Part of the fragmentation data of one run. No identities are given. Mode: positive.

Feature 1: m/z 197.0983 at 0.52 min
79.0421 | 241; 83.0490 | 163; 96.0432 | 957; 97.0479 | 128; 101.0556 | 602; 103.0372 | 319; 104.9639 | 170; 110.9768 | 248; 111.0456 | 128; 119.0825 | 184; 156.9590 | 135; 169.0592 | 234; 174.0910 | 255; 174.9725 | 361; 175.0281 | 128; 179.0495 | 135; 181.0493 | 383; 197.0992 | 999

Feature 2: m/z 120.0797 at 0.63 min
96.9918 | 48; 103.0546 | 137; 106.9607 | 46; 120.0793 | 999

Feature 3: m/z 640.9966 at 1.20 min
288.9324 | 175; 341.1002 | 193; 347.9060 | 237; 358.1794 | 237; 434.8723 | 210; 469.1873 | 149; 530.1287 | 158; 562.0125 | 166; 564.8369 | 219; 568.8779 | 166; 578.6852 | 166; 578.7765 | 193; 601.9964 | 193; 622.0342 | 350; 640.9991 | 999

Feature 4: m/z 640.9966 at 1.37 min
180.9824 | 390; 204.9734 | 317; 282.2563 | 280; 336.9453 | 268; 349.3243 | 378; 435.3002 | 378; 465.1397 | 451; 474.9840 | 268; 489.9420 | 317; 512.4419 | 317; 546.7448 | 390; 547.3231 | 329; 574.4550 | 280; 602.0282 | 999; 604.1165 | 366; 608.3637 | 573; 638.2146 | 317; 639.0868 | 280

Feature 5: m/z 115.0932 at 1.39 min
74.9302 | 243; 90.9485 | 369; 100.9424 | 261; 115.0935 | 999

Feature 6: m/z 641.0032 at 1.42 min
219.9227 | 196; 249.9248 | 171; 265.9097 | 256; 269.9305 | 171; 353.9491 | 179; 354.9404 | 162; 357.9172 | 239; 386.8470 | 179; 394.0277 | 171; 413.0171 | 213; 417.0029 | 205; 458.8789 | 171; 478.0076 | 222; 479.1783 | 230; 521.9998 | 196; 602.0099 | 418; 619.0180 | 213; 640.9970 | 999

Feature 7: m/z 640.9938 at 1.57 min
197.9008 | 555; 274.9162 | 533; 283.0501 | 488; 338.0015 | 710; 367.0130 | 422; 379.4288 | 621; 408.8870 | 621; 423.1704 | 466; 429.9307 | 444; 471.7520 | 733; 490.8321 | 511; 501.9902 | 422; 542.0091 | 422; 580.9890 | 422; 582.0247 | 999; 602.0411 | 888; 609.1978 | 511; 622.0255 | 577

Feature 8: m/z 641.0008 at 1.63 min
157.9693 | 159; 229.9229 | 152; 272.0850 | 159; 275.0419 | 232; 278.9517 | 311; 355.9550 | 152; 473.1765 | 217; 508.8420 | 181; 524.8513 | 181; 524.9495 | 152; 533.0071 | 174; 551.0474 | 159; 573.9380 | 195; 579.7944 | 203; 582.0314 | 413; 602.0198 | 449; 631.6415 | 210; 641.0054 | 999

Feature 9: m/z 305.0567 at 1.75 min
114.9984 | 80; 125.0256 | 80; 145.1032 | 59; 146.0781 | 66; 151.0061 | 73; 160.0744 | 76; 175.8694 | 73; 177.0431 | 208; 194.8720 | 90; 195.0490 | 175; 221.0671 | 114; 235.0901 | 154; 244.0793 | 66; 259.1694 | 64; 261.0722 | 76; 279.0857 | 90; 299.9326 | 83; 305.0607 | 999

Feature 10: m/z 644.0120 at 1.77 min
123.9948 | 35; 159.0069 | 36; 247.9427 | 53; 341.0666 | 35; 362.8223 | 39; 421.8955 | 38; 499.9972 | 72; 542.0074 | 44; 550.9598 | 41; 561.9982 | 54; 579.9841 | 41; 593.8305 | 36; 602.0287 | 118; 604.6938 | 36; 622.0262 | 41; 624.1804 | 38; 641.5027 | 36; 644.0066 | 999

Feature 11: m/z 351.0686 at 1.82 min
115.0095 | 55; 133.0164 | 55; 151.0156 | 55; 167.1185 | 53; 177.0441 | 240; 195.0509 | 160; 211.0478 | 70; 217.0782 | 86; 221.0597 | 72; 235.0880 | 64; 261.0613 | 234; 265.0692 | 88; 279.0788 | 101; 293.0873 | 57; 305.0534 | 999; 306.0557 | 291; 323.0620 | 250; 349.1396 | 70

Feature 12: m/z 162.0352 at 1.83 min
87.0462 | 81; 98.0095 | 109; 106.9939 | 51; 113.9644 | 97; 114.9456 | 63; 114.9717 | 57; 121.9541 | 85; 133.0320 | 54; 134.0316 | 124; 153.0328 | 257; 162.0359 | 999

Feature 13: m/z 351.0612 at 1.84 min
128.9592 | 54; 151.0252 | 137; 159.0327 | 133; 169.0373 | 83; 177.0443 | 479; 195.0521 | 117; 221.0732 | 59; 235.0824 | 149; 265.0564 | 65; 279.0762 | 153; 284.1212 | 103; 305.0528 | 999; 306.0548 | 99; 323.0648 | 220; 324.0659 | 171; 330.0285 | 56; 344.1581 | 67; 349.1798 | 320

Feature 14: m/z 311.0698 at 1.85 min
86.0963 | 81; 107.0511 | 60; 209.0388 | 60; 212.0217 | 47; 221.1165 | 68; 224.9253 | 83; 237.0377 | 52; 253.0638 | 188; 254.0643 | 110; 257.1123 | 86; 286.9270 | 86; 288.9561 | 55; 291.1898 | 55; 304.9061 | 52; 306.2978 | 94; 306.8145 | 107; 309.1532 | 60; 311.0719 | 999

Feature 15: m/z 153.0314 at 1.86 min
91.0236 | 241; 97.0022 | 177; 111.0171 | 283; 113.0357 | 220; 114.9667 | 198; 133.0335 | 999; 134.0050 | 170; 136.9858 | 184; 139.0479 | 205; 142.0381 | 298; 150.9886 | 163; 153.0326 | 631

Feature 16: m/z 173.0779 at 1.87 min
81.0495 | 86; 86.9740 | 96; 123.9661 | 103; 130.0646 | 86; 131.9989 | 79; 133.0331 | 470; 143.9983 | 189; 150.0148 | 112; 150.8969 | 103; 153.0344 | 440; 156.0722 | 109; 162.0370 | 999; 162.1549 | 79; 169.0001 | 76

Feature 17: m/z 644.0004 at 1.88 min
225.9359 | 181; 284.9853 | 260; 316.1266 | 165; 350.0610 | 157; 381.0285 | 228; 393.9743 | 165; 399.1168 | 205; 417.1737 | 205; 418.9632 | 165; 435.9840 | 189; 455.1637 | 189; 508.2611 | 165; 516.8503 | 189; 550.8759 | 165; 568.7177 | 236; 641.0170 | 999; 641.2729 | 244; 641.5063 | 275

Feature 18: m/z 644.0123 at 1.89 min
149.1098 | 60; 265.9388 | 69; 373.6862 | 67; 408.9048 | 52; 415.9640 | 81; 520.0249 | 55; 522.0034 | 52; 531.9883 | 81; 548.9761 | 60; 553.3196 | 67; 579.6860 | 52; 602.0195 | 138; 602.7971 | 81; 603.0298 | 72; 640.7628 | 69; 641.0026 | 212; 641.4958 | 74; 644.0077 | 999

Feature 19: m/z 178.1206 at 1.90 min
119.0495 | 246; 153.9377 | 48; 159.9426 | 39; 164.9716 | 31; 178.1234 | 999

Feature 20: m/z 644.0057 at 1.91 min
142.9362 | 37; 232.9793 | 35; 317.9779 | 39; 332.9904 | 39; 354.8996 | 45; 397.9634 | 47; 461.8418 | 37; 471.9442 | 59; 522.2709 | 35; 559.8654 | 41; 597.2550 | 43; 602.0223 | 120; 635.1128 | 61; 641.0074 | 216; 644.0076 | 999

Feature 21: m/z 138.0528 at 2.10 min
79.0207 | 40; 92.0478 | 44; 96.0182 | 57; 98.9542 | 44; 102.9478 | 59; 112.0324 | 74; 120.0435 | 999; 121.0460 | 107; 138.0530 | 173

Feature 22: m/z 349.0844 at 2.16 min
133.0185 | 31; 151.0301 | 24; 159.0338 | 24; 163.0254 | 35; 177.0445 | 58; 181.0391 | 29; 195.0528 | 75; 207.0528 | 45; 219.0544 | 26; 221.0704 | 112; 233.0694 | 24; 239.0808 | 31; 247.0842 | 42; 249.0611 | 24; 251.0814 | 38; 265.0939 | 51; 291.0746 | 108; 349.0836 | 999

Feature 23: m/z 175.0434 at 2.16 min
85.9006 | 12; 100.9870 | 12; 104.0281 | 12; 115.0081 | 13; 126.0432 | 95; 128.0376 | 13; 132.9814 | 23; 133.0321 | 64; 142.0388 | 24; 146.0402 | 247; 146.1691 | 12; 150.9916 | 14; 151.0302 | 16; 155.0218 | 14; 155.0461 | 273; 157.0415 | 12; 161.0449 | 31; 175.0432 | 999

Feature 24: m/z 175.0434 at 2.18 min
98.0140 | 14; 100.0286 | 14; 107.0151 | 10; 114.9688 | 17; 120.0245 | 29; 124.0273 | 16; 126.0444 | 53; 132.0410 | 20; 132.9814 | 18; 133.0157 | 25; 133.0341 | 57; 135.0489 | 30; 142.0388 | 52; 146.0405 | 205; 155.0457 | 267; 156.0423 | 16; 169.0002 | 17; 175.0433 | 999

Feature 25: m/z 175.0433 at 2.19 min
90.0444 | 10; 104.0309 | 14; 107.0188 | 12; 113.0363 | 17; 115.0075 | 11; 122.0315 | 8; 124.0291 | 13; 125.1316 | 8; 126.0433 | 72; 132.9804 | 17; 133.0333 | 44; 135.0471 | 10; 141.0476 | 9; 142.0362 | 42; 146.0417 | 171; 150.9887 | 12; 155.0462 | 224; 175.0431 | 999

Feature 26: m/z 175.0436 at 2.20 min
98.0105 | 5; 107.0171 | 5; 113.0360 | 5; 126.0442 | 23; 133.0333 | 37; 135.0472 | 11; 142.0375 | 13; 146.0406 | 115; 155.0457 | 144; 175.0433 | 999

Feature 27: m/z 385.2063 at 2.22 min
133.9649 | 65; 175.0238 | 63; 197.0236 | 80; 198.1082 | 70; 210.1195 | 92; 221.0662 | 75; 235.0816 | 80; 252.9519 | 68; 254.1097 | 285; 260.0792 | 72; 266.9130 | 65; 272.1223 | 75; 312.0729 | 70; 355.2066 | 75; 361.0544 | 68; 365.1398 | 75; 383.2774 | 101; 385.2077 | 999

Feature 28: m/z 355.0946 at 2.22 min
90.0544 | 191; 176.0400 | 287; 181.0167 | 191; 192.0960 | 226; 224.2580 | 191; 231.0622 | 252; 236.0691 | 295; 238.0740 | 226; 244.8315 | 243; 273.0214 | 200; 279.0184 | 208; 297.0932 | 999; 299.0512 | 278; 311.1350 | 252; 314.9716 | 226; 333.8645 | 208; 353.0468 | 226; 353.0772 | 208

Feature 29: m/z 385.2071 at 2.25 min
85.0105 | 45; 121.0647 | 42; 125.0721 | 42; 136.1076 | 47; 142.0937 | 55; 146.0764 | 45; 168.8627 | 56; 180.0973 | 47; 187.0410 | 42; 199.0069 | 45; 223.0545 | 42; 226.1185 | 61; 254.1109 | 168; 272.1234 | 318; 282.2026 | 42; 324.0668 | 47; 340.1942 | 44; 385.2074 | 999

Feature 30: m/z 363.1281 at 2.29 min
117.0720 | 68; 160.9938 | 83; 171.0583 | 58; 174.1523 | 88; 177.1141 | 80; 213.1104 | 90; 226.9555 | 97; 242.9576 | 85; 254.1003 | 68; 275.0560 | 58; 275.1151 | 124; 314.8934 | 88; 320.1363 | 66; 340.0223 | 83; 343.0082 | 70; 361.1190 | 88; 361.1602 | 70; 363.1266 | 999

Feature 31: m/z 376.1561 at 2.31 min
102.0550 | 72; 127.0352 | 57; 199.0618 | 67; 220.0578 | 74; 239.0999 | 46; 251.1583 | 74; 260.1241 | 55; 268.0917 | 46; 272.0563 | 48; 288.1346 | 62; 301.1216 | 67; 314.1420 | 89; 318.1586 | 192; 329.9898 | 62; 345.0819 | 69; 350.9233 | 57; 374.1626 | 84; 376.1563 | 999

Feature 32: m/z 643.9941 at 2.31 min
205.9608 | 218; 212.9207 | 263; 232.9846 | 173; 319.1076 | 188; 363.0159 | 203; 430.0055 | 195; 450.6863 | 316; 504.0869 | 188; 507.7467 | 173; 509.1432 | 210; 518.1063 | 165; 598.1998 | 180; 599.0345 | 165; 602.0212 | 361; 638.0622 | 195; 641.0020 | 999; 642.2581 | 270; 642.4409 | 256

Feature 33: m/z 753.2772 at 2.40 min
253.9360 | 51; 320.1121 | 58; 341.1239 | 120; 377.1425 | 234; 378.1551 | 112; 393.1064 | 140; 395.1624 | 61; 396.1190 | 63; 397.0927 | 141; 399.0656 | 66; 399.1216 | 999; 400.1297 | 65; 405.4929 | 58; 415.0889 | 52; 470.8612 | 51; 514.0496 | 54; 559.7337 | 54; 577.1403 | 63

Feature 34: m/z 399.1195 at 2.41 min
115.9601 | 115; 151.9876 | 49; 158.1079 | 42; 177.1320 | 40; 207.0391 | 65; 235.1117 | 37; 256.1987 | 42; 284.0047 | 43; 341.1195 | 244; 342.1133 | 109; 356.1814 | 40; 356.9950 | 44; 366.9957 | 43; 368.1523 | 64; 379.1121 | 46; 392.1452 | 44; 397.1048 | 126; 399.1232 | 999

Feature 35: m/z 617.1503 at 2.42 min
212.9166 | 502; 243.9441 | 394; 245.9369 | 873; 247.9308 | 332; 269.9359 | 375; 274.9308 | 383; 285.9514 | 314; 287.9472 | 462; 289.9412 | 399; 329.9549 | 342; 331.9544 | 429; 373.9640 | 336; 393.9705 | 570; 413.9734 | 583; 475.9909 | 422; 477.9891 | 492; 540.0081 | 999; 558.0121 | 454

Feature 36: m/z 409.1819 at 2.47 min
140.0606 | 30; 201.0308 | 33; 202.0219 | 28; 211.1527 | 30; 261.1451 | 29; 275.1103 | 30; 303.8959 | 29; 319.1344 | 125; 321.1487 | 26; 324.9656 | 25; 331.1337 | 31; 349.1817 | 74; 350.1846 | 25; 383.9855 | 25; 407.1113 | 25; 407.1526 | 249; 407.1896 | 999; 409.1839 | 937

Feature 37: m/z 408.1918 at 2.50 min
349.1825 | 527; 350.1863 | 102; 408.1911 | 999

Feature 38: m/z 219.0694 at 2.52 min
117.0377 | 12; 126.0440 | 48; 132.1162 | 10; 139.0501 | 79; 145.0178 | 11; 146.0410 | 72; 148.0563 | 42; 151.0264 | 25; 155.0478 | 41; 159.0494 | 52; 161.0644 | 109; 168.0539 | 269; 177.0395 | 17; 177.0592 | 19; 181.0603 | 70; 190.0668 | 277; 196.0706 | 10; 219.0701 | 999

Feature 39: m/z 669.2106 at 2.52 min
103.0383 | 176; 103.0744 | 30; 133.0857 | 23; 147.0653 | 42; 156.0102 | 433; 157.0129 | 26; 191.0912 | 68; 235.1165 | 38; 271.0305 | 999; 272.0321 | 126; 273.0277 | 92; 274.0271 | 21; 279.1440 | 33; 323.1695 | 25; 353.1804 | 192; 399.1859 | 623; 400.1902 | 145; 401.1840 | 21

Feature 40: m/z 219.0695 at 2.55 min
126.0420 | 45; 133.0154 | 21; 135.0457 | 14; 139.0502 | 78; 145.0119 | 16; 146.0404 | 80; 148.0574 | 37; 155.0462 | 111; 159.0481 | 75; 161.0632 | 112; 163.0285 | 30; 168.0540 | 270; 177.0443 | 16; 181.0370 | 15; 181.0621 | 89; 190.0674 | 264; 207.0528 | 19; 219.0700 | 999

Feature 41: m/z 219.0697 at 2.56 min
115.0082 | 10; 117.0385 | 9; 126.0417 | 20; 133.0345 | 16; 135.0441 | 12; 139.0501 | 37; 146.0397 | 58; 155.0471 | 37; 159.0515 | 40; 161.0643 | 90; 168.0535 | 118; 177.0573 | 21; 181.0610 | 52; 190.0664 | 267; 191.0646 | 10; 195.0556 | 12; 196.0691 | 13; 219.0699 | 999

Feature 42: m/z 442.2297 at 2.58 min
87.0464 | 220; 102.0563 | 207; 103.0390 | 417; 130.0924 | 115; 146.0831 | 125; 188.0493 | 108; 226.0305 | 102; 234.1281 | 102; 296.3654 | 105; 338.6919 | 125; 345.1573 | 125; 374.0590 | 115; 385.1422 | 588; 418.4534 | 115; 423.5039 | 112; 439.8886 | 102; 440.1310 | 128; 442.2274 | 999

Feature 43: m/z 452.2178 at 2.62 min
393.2086 | 506; 394.2135 | 95; 452.2177 | 999

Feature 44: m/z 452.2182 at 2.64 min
393.2079 | 459; 394.2139 | 102; 452.2172 | 999

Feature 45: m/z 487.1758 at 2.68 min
103.0385 | 26; 177.1096 | 11; 191.0911 | 9; 193.0368 | 11; 207.0409 | 12; 233.0609 | 12; 239.0933 | 10; 397.2100 | 9; 426.1631 | 12; 429.1709 | 243; 430.1778 | 47; 431.1941 | 19; 443.2080 | 28; 467.1670 | 21; 472.2666 | 9; 484.1703 | 28; 485.1572 | 20; 487.1759 | 999

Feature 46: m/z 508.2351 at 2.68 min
166.0864 | 19; 299.0758 | 28; 319.0693 | 23; 383.0844 | 23; 383.1071 | 21; 385.1468 | 20; 406.9944 | 23; 407.1197 | 34; 411.1578 | 30; 412.7836 | 23; 435.7780 | 20; 450.2246 | 96; 451.2307 | 43; 463.2119 | 21; 486.5367 | 26; 498.5821 | 22; 503.1347 | 30; 508.2371 | 999

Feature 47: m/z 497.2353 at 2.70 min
145.0204 | 20; 175.0864 | 18; 193.0753 | 17; 223.1334 | 22; 263.0280 | 24; 299.0258 | 19; 325.0892 | 22; 349.1771 | 21; 406.0319 | 29; 407.1891 | 102; 448.5106 | 20; 451.2058 | 22; 456.4799 | 17; 486.1776 | 19; 494.2372 | 28; 495.1364 | 22; 495.2416 | 444; 497.2337 | 999

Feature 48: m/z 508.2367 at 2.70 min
89.0577 | 34; 125.0704 | 31; 219.1024 | 31; 246.0757 | 45; 260.0576 | 32; 265.1033 | 46; 320.1527 | 33; 336.9907 | 34; 339.1113 | 37; 344.2735 | 32; 360.4458 | 33; 410.9366 | 45; 435.1139 | 37; 450.1856 | 39; 450.2299 | 102; 451.2257 | 32; 490.1880 | 37; 508.2358 | 999

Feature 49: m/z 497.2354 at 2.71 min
407.1853 | 32; 408.1927 | 10; 437.2339 | 119; 438.2419 | 34; 495.2416 | 999; 497.2366 | 175

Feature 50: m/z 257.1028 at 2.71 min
115.0013 | 340; 139.0463 | 246; 146.0490 | 453; 155.0428 | 286; 160.0475 | 246; 161.0628 | 380; 163.0265 | 473; 174.0702 | 453; 177.0385 | 306; 180.0363 | 260; 196.0880 | 426; 205.0275 | 240; 205.0923 | 999; 207.0531 | 559; 212.0764 | 246; 227.1036 | 266; 240.1908 | 433; 257.1000 | 719

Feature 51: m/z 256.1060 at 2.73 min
146.0387 | 105; 148.0405 | 28; 159.0489 | 51; 161.0289 | 25; 161.0666 | 104; 168.0526 | 44; 174.0719 | 29; 177.0422 | 25; 182.0600 | 28; 183.0795 | 113; 203.0721 | 33; 205.0909 | 125; 207.0551 | 78; 227.0974 | 36; 228.1056 | 33; 247.0859 | 34; 251.0802 | 26; 256.1063 | 999

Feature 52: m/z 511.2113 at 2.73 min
189.0428 | 17; 207.0506 | 26; 251.0778 | 47; 277.0926 | 24; 296.2731 | 16; 341.1428 | 14; 393.2134 | 30; 409.1779 | 36; 423.1791 | 16; 451.1645 | 22; 451.2141 | 143; 452.2180 | 22; 488.1117 | 15; 507.1848 | 15; 508.2377 | 19; 508.2791 | 22; 509.2207 | 956; 511.2109 | 999

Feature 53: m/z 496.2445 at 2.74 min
437.2346 | 531; 438.2412 | 91; 496.2442 | 999

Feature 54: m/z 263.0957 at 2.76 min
139.0504 | 41; 146.0404 | 91; 155.0457 | 52; 159.0481 | 61; 161.0652 | 77; 163.0263 | 37; 168.0534 | 152; 177.0532 | 31; 181.0605 | 122; 183.0777 | 63; 190.0667 | 46; 203.0746 | 134; 212.0801 | 116; 225.0893 | 116; 234.0934 | 115; 240.0909 | 75; 251.0791 | 36; 263.0954 | 999

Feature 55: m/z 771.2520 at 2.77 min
89.0605 | 31; 103.0387 | 264; 133.0872 | 29; 147.0642 | 92; 147.1000 | 35; 156.0107 | 156; 163.0963 | 31; 177.1112 | 31; 191.0892 | 59; 235.1161 | 99; 279.1413 | 43; 285.0194 | 265; 287.0174 | 47; 323.1640 | 31; 441.2321 | 105; 487.2374 | 999; 488.2415 | 202; 489.2428 | 54

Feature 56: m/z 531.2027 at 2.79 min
102.0553 | 54; 103.0377 | 48; 144.0787 | 29; 207.0437 | 21; 405.2035 | 22; 473.1967 | 296; 474.2064 | 33; 475.2036 | 26; 487.2313 | 20; 511.1922 | 22; 512.1917 | 34; 527.2915 | 38; 528.2040 | 20; 528.3009 | 241; 529.1004 | 22; 529.1718 | 21; 529.3026 | 43; 531.2025 | 999

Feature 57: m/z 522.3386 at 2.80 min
87.0439 | 34; 89.0594 | 423; 90.0625 | 22; 131.0694 | 26; 133.0850 | 460; 134.0889 | 35; 175.0946 | 20; 177.1106 | 217; 221.1373 | 78; 265.1641 | 44; 309.1884 | 27; 415.2517 | 21; 459.2793 | 26; 503.3055 | 999; 504.3094 | 225; 505.3159 | 46; 520.3326 | 910; 522.3370 | 48

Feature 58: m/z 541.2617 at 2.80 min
77.0397 | 18; 193.0143 | 19; 214.8997 | 17; 282.0664 | 22; 389.1876 | 17; 393.2171 | 27; 449.5379 | 16; 451.2143 | 159; 452.2178 | 28; 463.2131 | 21; 464.1693 | 18; 481.2625 | 126; 482.2832 | 26; 483.1518 | 18; 495.2436 | 24; 539.1809 | 22; 539.2675 | 999; 541.2623 | 837

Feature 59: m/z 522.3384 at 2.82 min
87.0441 | 23; 89.0592 | 425; 90.0632 | 16; 131.0694 | 21; 133.0851 | 449; 134.0889 | 42; 177.1106 | 183; 221.1381 | 66; 265.1644 | 24; 353.2160 | 20; 397.2447 | 17; 415.2506 | 21; 459.2762 | 31; 503.3064 | 999; 504.3102 | 202; 505.3137 | 42; 520.3336 | 825; 522.3359 | 64

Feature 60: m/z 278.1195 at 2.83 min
136.8621 | 56; 139.0519 | 79; 146.0405 | 97; 161.0633 | 105; 163.0258 | 65; 168.0540 | 153; 174.0735 | 111; 181.0616 | 104; 183.0784 | 162; 196.0759 | 68; 205.0898 | 107; 207.0545 | 158; 218.1011 | 74; 227.0999 | 79; 234.0886 | 54; 249.1156 | 122; 251.0789 | 77; 278.1204 | 999

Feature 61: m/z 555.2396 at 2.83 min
437.2363 | 58; 438.2374 | 14; 495.2403 | 163; 496.2443 | 43; 553.2469 | 999; 555.2462 | 80

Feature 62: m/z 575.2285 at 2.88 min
102.0559 | 21; 103.0394 | 22; 148.9629 | 9; 233.0664 | 16; 234.1400 | 12; 239.0846 | 18; 499.2159 | 19; 517.2227 | 160; 518.2239 | 35; 519.2242 | 15; 535.7875 | 14; 555.2102 | 34; 571.3178 | 14; 572.2234 | 28; 572.3206 | 193; 573.2169 | 19; 573.3231 | 39; 575.2281 | 999

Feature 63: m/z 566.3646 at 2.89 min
87.0437 | 14; 89.0595 | 237; 133.0853 | 291; 134.0885 | 20; 177.1113 | 121; 178.1138 | 12; 221.1363 | 45; 265.1633 | 32; 309.1913 | 28; 327.2003 | 14; 353.2170 | 20; 397.2405 | 13; 503.3083 | 19; 547.3319 | 705; 548.3353 | 175; 549.3375 | 43; 564.3589 | 999; 566.3651 | 64

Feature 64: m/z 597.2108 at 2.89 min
163.0429 | 25; 195.0523 | 22; 222.0162 | 26; 229.1209 | 35; 275.0507 | 37; 298.0779 | 26; 339.0816 | 24; 362.1313 | 25; 407.1357 | 41; 443.5435 | 27; 451.1472 | 21; 477.1663 | 28; 498.2146 | 28; 499.2097 | 34; 504.1025 | 21; 538.2840 | 63; 569.1081 | 21; 597.2101 | 999

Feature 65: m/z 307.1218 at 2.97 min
103.0381 | 86; 144.0746 | 47; 146.0401 | 89; 159.0495 | 105; 168.0541 | 222; 181.0628 | 133; 189.0443 | 47; 190.0673 | 65; 196.0880 | 61; 203.0738 | 142; 221.0715 | 38; 225.0883 | 114; 247.1037 | 93; 251.0789 | 45; 256.1087 | 46; 269.1133 | 86; 278.1141 | 77; 307.1218 | 999

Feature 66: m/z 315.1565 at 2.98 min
89.0587 | 53; 103.0373 | 50; 133.0856 | 46; 144.0725 | 48; 147.0382 | 45; 160.9923 | 31; 163.0285 | 83; 205.1007 | 44; 207.0502 | 96; 217.1013 | 51; 218.1015 | 52; 225.0620 | 53; 233.0699 | 81; 240.1115 | 39; 251.0791 | 52; 277.0992 | 68; 293.1427 | 51; 315.1568 | 999

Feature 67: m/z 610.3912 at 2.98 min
87.0434 | 27; 89.0595 | 272; 90.0627 | 29; 131.0694 | 21; 133.0857 | 300; 134.0894 | 18; 177.1116 | 129; 221.1391 | 33; 265.1631 | 19; 309.1842 | 18; 353.2180 | 17; 547.3324 | 19; 591.3578 | 578; 592.3672 | 114; 593.3627 | 35; 607.3403 | 44; 608.3839 | 999; 610.3913 | 93

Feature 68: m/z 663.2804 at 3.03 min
103.0371 | 15; 147.0654 | 8; 239.0845 | 17; 287.1466 | 8; 348.1082 | 14; 587.2675 | 11; 605.2732 | 279; 606.2792 | 72; 607.2767 | 16; 619.2887 | 8; 644.2723 | 10; 659.2771 | 15; 659.3721 | 63; 660.2827 | 23; 660.3744 | 100; 661.2676 | 14; 661.3809 | 25; 663.2812 | 999

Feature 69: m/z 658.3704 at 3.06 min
207.0476 | 18; 251.0797 | 16; 419.2238 | 23; 605.2639 | 30; 640.9921 | 17; 656.2972 | 26; 658.3707 | 999

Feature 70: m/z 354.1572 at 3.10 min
89.0423 | 6; 89.0588 | 16; 103.0375 | 40; 115.0789 | 5; 133.0839 | 10; 173.0789 | 8; 177.1076 | 11; 203.0753 | 11; 205.0851 | 7; 225.1366 | 6; 279.1353 | 6; 330.1993 | 5; 349.1824 | 5; 351.1494 | 7; 352.1552 | 20; 354.1576 | 999

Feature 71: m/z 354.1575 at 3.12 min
87.0451 | 17; 89.0611 | 36; 103.0375 | 46; 117.0389 | 13; 129.0539 | 10; 133.0855 | 27; 147.0618 | 13; 151.0591 | 13; 164.0553 | 11; 171.0136 | 11; 177.1126 | 27; 199.1269 | 10; 221.1398 | 16; 233.0621 | 10; 338.1284 | 12; 351.6543 | 12; 352.6548 | 25; 354.1564 | 999

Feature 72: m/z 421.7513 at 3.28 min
87.0459 | 14; 89.0599 | 26; 103.0379 | 37; 103.0723 | 11; 111.0735 | 11; 133.0830 | 22; 166.0862 | 10; 177.1112 | 17; 191.0907 | 15; 195.0955 | 13; 199.1228 | 15; 221.1353 | 14; 243.1464 | 11; 265.1657 | 12; 420.1954 | 999

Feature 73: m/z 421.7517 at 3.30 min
87.0435 | 50; 89.0585 | 65; 102.0685 | 57; 103.0388 | 245; 103.0746 | 84; 124.0811 | 80; 133.0850 | 109; 152.0716 | 24; 155.1026 | 27; 177.1116 | 61; 188.1003 | 31; 190.1193 | 46; 191.0915 | 24; 207.1237 | 43; 221.1433 | 36; 243.1451 | 33; 265.1669 | 29; 420.1965 | 999

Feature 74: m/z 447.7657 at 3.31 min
89.0597 | 999; 103.0372 | 250; 133.0845 | 828; 166.0865 | 353; 177.1122 | 269; 188.1032 | 702; 207.0536 | 187; 211.0586 | 232; 232.1301 | 739; 265.1733 | 199; 276.1576 | 206; 428.2606 | 292; 429.2655 | 194; 439.2098 | 557; 439.2536 | 561; 439.6912 | 208; 439.7532 | 323; 446.1946 | 370

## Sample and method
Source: Homo sapiens
Instrument: maXis impact HD
Study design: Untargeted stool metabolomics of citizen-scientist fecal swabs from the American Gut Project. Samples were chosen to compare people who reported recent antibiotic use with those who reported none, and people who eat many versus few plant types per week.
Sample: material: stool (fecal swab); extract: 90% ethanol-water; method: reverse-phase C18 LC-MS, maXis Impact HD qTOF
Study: American Gut Phase 1 - Metabolomics
Repository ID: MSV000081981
